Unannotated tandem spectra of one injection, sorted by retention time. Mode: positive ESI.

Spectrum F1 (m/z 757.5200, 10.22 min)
  571.4720 = 999
  572.4759 = 368
  580.5308 = 358
  598.5421 = 153
  280.2632 = 121
  184.0739 = 121
  573.4803 = 112
  581.5353 = 98
  262.2537 = 92
  562.5182 = 73
  298.2720 = 71
  183.0417 = 59
  261.2212 = 57
  335.2567 = 51

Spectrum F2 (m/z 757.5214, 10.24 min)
  571.4719 = 999
  572.4762 = 356
  580.5296 = 297
  184.0748 = 160
  598.5394 = 134
  280.2637 = 132
  581.5364 = 99
  573.4805 = 98
  313.2745 = 69
  298.2748 = 66
  335.2567 = 65
  262.2536 = 64
  562.5178 = 59
  261.2191 = 56

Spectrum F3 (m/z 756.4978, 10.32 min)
  571.4722 = 999
  756.4915 = 515
  572.4770 = 381
  184.0741 = 134
  573.4807 = 101
  335.2569 = 95
  631.5639 = 64
  261.2220 = 48
  313.2733 = 45
  575.5026 = 43

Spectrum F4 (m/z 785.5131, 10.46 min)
  785.5153 = 999
  597.4894 = 234
  184.0741 = 142
  598.4907 = 129
  659.6022 = 120
  599.5049 = 95
  337.2704 = 58
  475.2839 = 48
  183.0423 = 47
  660.5936 = 46
  664.6223 = 36
  533.3311 = 35
  657.5833 = 30
  762.5239 = 30

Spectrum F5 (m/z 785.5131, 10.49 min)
  785.5126 = 999
  597.4886 = 189
  598.4905 = 134
  184.0734 = 77
  660.5977 = 63
  599.5087 = 53
  659.6006 = 48
  571.4676 = 40
  475.2884 = 36
  657.5804 = 33
  200.1211 = 32
  658.5805 = 31
  183.0428 = 31
  198.9762 = 28

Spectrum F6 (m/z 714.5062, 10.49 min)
  571.4726 = 999
  593.4544 = 892
  148.9968 = 642
  572.4777 = 426
  711.4323 = 178
  585.4833 = 157
  573.4845 = 157
  167.0090 = 121
  599.5068 = 98
  441.2384 = 93
  586.4918 = 86
  335.2586 = 73
  183.0416 = 68
  594.4531 = 62

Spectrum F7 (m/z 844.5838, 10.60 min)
  844.5790 = 999
  617.5147 = 134
  597.4879 = 90
  124.0849 = 89
  841.3709 = 70
  563.3796 = 60
  618.5136 = 50
  600.5021 = 42
  842.3779 = 39
  795.5419 = 38
  737.4971 = 37
  571.4771 = 36
  587.4882 = 33
  186.1245 = 33

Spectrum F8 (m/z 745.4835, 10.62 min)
  148.9973 = 999
  573.4875 = 572
  621.4844 = 562
  599.5022 = 446
  745.4766 = 364
  574.4907 = 225
  622.4855 = 223
  619.4679 = 220
  620.4723 = 175
  600.5079 = 172
  337.2737 = 138
  571.4713 = 135
  308.2927 = 128
  467.2530 = 125

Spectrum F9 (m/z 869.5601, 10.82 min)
  869.5573 = 999
  593.2761 = 642
  533.2565 = 274
  592.2689 = 263
  594.2770 = 248
  534.2573 = 128
  595.2797 = 38

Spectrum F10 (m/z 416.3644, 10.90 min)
  151.0749 = 999
  416.3637 = 299
  152.0804 = 192
  191.1052 = 157
  150.0659 = 149
  177.0900 = 132
  192.1027 = 78
  205.1202 = 69
  373.3093 = 53
  123.0786 = 47
  183.0313 = 47

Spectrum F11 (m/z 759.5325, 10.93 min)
  573.4877 = 999
  574.4919 = 358
  575.4976 = 132
  313.2749 = 68
  571.4706 = 66
  183.0411 = 50
  631.5676 = 44

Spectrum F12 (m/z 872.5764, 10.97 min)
  872.5758 = 999
  593.2772 = 70
  591.3672 = 58
  533.3293 = 56
  707.4548 = 48
  869.5591 = 43
  870.5615 = 40
  475.2929 = 37
  417.2451 = 36
  649.4071 = 30
  765.4951 = 27
  823.5328 = 26
  87.0448 = 26
  229.1454 = 25

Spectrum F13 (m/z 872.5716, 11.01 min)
  872.5761 = 999
  593.2761 = 142
  592.2742 = 50
  533.2545 = 45
  869.5538 = 43
  533.3415 = 43
  870.5678 = 43
  649.4225 = 42
  417.2445 = 41
  475.2903 = 40
  534.2579 = 29
  87.0456 = 28
  594.2749 = 25
  708.4687 = 25

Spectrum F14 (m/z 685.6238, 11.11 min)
  386.3424 = 999
  384.3264 = 460
  387.3458 = 366
  401.3502 = 285
  575.5024 = 238
  403.3687 = 221
  513.2571 = 167
  569.3206 = 149
  668.6115 = 132
  385.3255 = 128
  667.6169 = 124
  404.3673 = 102
  625.3824 = 94
  576.5027 = 93

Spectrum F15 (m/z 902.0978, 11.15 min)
  902.0977 = 999
  649.4149 = 66
  765.4919 = 62
  533.3341 = 40
  591.3666 = 37
  899.1256 = 34
  475.2869 = 32
  899.6135 = 31
  417.2463 = 26
  650.4172 = 26
  900.1270 = 25
  823.5405 = 24
  707.4587 = 24
  200.1228 = 21

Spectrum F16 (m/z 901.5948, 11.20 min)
  901.5981 = 999
  475.2872 = 53
  533.3201 = 43
  87.0427 = 43
  765.5037 = 35
  591.3647 = 28
  649.4315 = 28
  881.5629 = 27
  707.4655 = 26

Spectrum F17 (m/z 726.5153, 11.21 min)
  599.5037 = 999
  600.5072 = 307
  148.9974 = 202
  597.4851 = 154
  337.2738 = 148
  723.4903 = 141
  601.5133 = 128
  263.2367 = 118
  183.0415 = 81
  598.4877 = 68
  724.4963 = 65
  575.5042 = 58
  95.0863 = 52
  123.1164 = 46

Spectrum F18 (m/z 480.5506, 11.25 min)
  480.5502 = 999
  478.2854 = 32

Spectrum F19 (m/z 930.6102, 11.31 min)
  930.6190 = 999
  591.3736 = 52
  651.2784 = 47
  928.1400 = 47
  605.2463 = 46
  200.1208 = 42
  417.2448 = 40
  881.5786 = 40
  475.2931 = 39
  99.0800 = 34
  707.4573 = 34
  765.5034 = 31
  823.5492 = 31
  928.6409 = 30

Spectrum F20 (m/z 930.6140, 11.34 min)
  930.6183 = 999
  475.2869 = 47
  928.6401 = 45
  533.3292 = 42
  649.4161 = 41
  175.1322 = 35
  591.3615 = 35
  765.5067 = 32
  881.5884 = 29
  115.0756 = 28
  707.4571 = 28
  928.1373 = 26
  87.0438 = 25
  200.1233 = 23

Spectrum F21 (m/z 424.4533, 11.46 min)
  424.4507 = 999
  200.2036 = 101
  180.9884 = 65
  172.1645 = 56

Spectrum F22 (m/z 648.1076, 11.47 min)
  648.1055 = 999
  337.1042 = 260
  447.2834 = 54
  621.4022 = 47

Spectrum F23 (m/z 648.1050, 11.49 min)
  648.1007 = 999
  337.1022 = 236
  389.2481 = 50

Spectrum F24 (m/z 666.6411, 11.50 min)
  648.6267 = 999
  298.2770 = 562
  649.6304 = 517
  262.2523 = 402
  280.2633 = 378
  666.6447 = 266
  630.6145 = 256
  316.2838 = 216
  368.3924 = 198
  299.2765 = 162
  631.6271 = 127
  317.2870 = 117
  263.2509 = 111
  281.2620 = 103

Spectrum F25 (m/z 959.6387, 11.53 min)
  959.6393 = 999
  957.6825 = 60
  99.0800 = 57
  591.3740 = 56
  475.2899 = 51
  533.3285 = 41
  157.1218 = 39
  707.4609 = 37
  200.1193 = 36
  649.4338 = 35
  957.1756 = 30
  823.5345 = 28
  766.5009 = 28
  881.5887 = 28

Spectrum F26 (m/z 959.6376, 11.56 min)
  959.6397 = 999
  707.4626 = 55
  417.2395 = 53
  591.3705 = 52
  533.3260 = 50
  117.0914 = 41
  957.1511 = 38
  649.4308 = 36
  957.6617 = 35
  708.4612 = 35
  939.6170 = 35
  87.0453 = 30

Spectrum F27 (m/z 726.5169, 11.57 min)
  599.5027 = 999
  148.9978 = 787
  723.4920 = 538
  597.4832 = 464
  600.5067 = 304
  724.4960 = 243
  575.5018 = 221
  598.4913 = 201
  601.5117 = 149
  576.5060 = 111
  263.2382 = 106
  337.2743 = 103
  467.2519 = 88
  183.0409 = 82

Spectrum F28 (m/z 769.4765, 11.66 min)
  769.4720 = 999
  195.0034 = 373
  767.4803 = 140
  599.4984 = 119
  325.2122 = 76
  467.2530 = 74
  489.2323 = 72
  573.4849 = 66
  600.5143 = 59
  595.4697 = 55
  491.2563 = 45
  641.4490 = 40
  574.4915 = 39
  337.2737 = 38

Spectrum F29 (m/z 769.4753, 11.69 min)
  769.4776 = 999
  195.0041 = 309
  767.4670 = 126
  489.2342 = 99
  573.4881 = 92
  599.5034 = 76
  325.2083 = 61
  595.4749 = 59
  467.2597 = 49
  170.9816 = 44
  327.2300 = 29
  766.4849 = 29
  574.4926 = 28
  600.5108 = 28

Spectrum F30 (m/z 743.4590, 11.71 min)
  148.9972 = 999
  743.4602 = 971
  621.4843 = 742
  599.5059 = 597
  600.5073 = 218
  465.2372 = 207
  622.4860 = 172
  467.2537 = 152
  167.0077 = 125
  619.4661 = 110
  301.2128 = 95
  741.4407 = 91
  573.4852 = 80
  323.1989 = 79

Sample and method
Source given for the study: food metagenome
MS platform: maXis
Material: mushroom plant leaf
Setting: food
Food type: Mushroom_plant
Method: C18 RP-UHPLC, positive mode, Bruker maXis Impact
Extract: ethanol
Title: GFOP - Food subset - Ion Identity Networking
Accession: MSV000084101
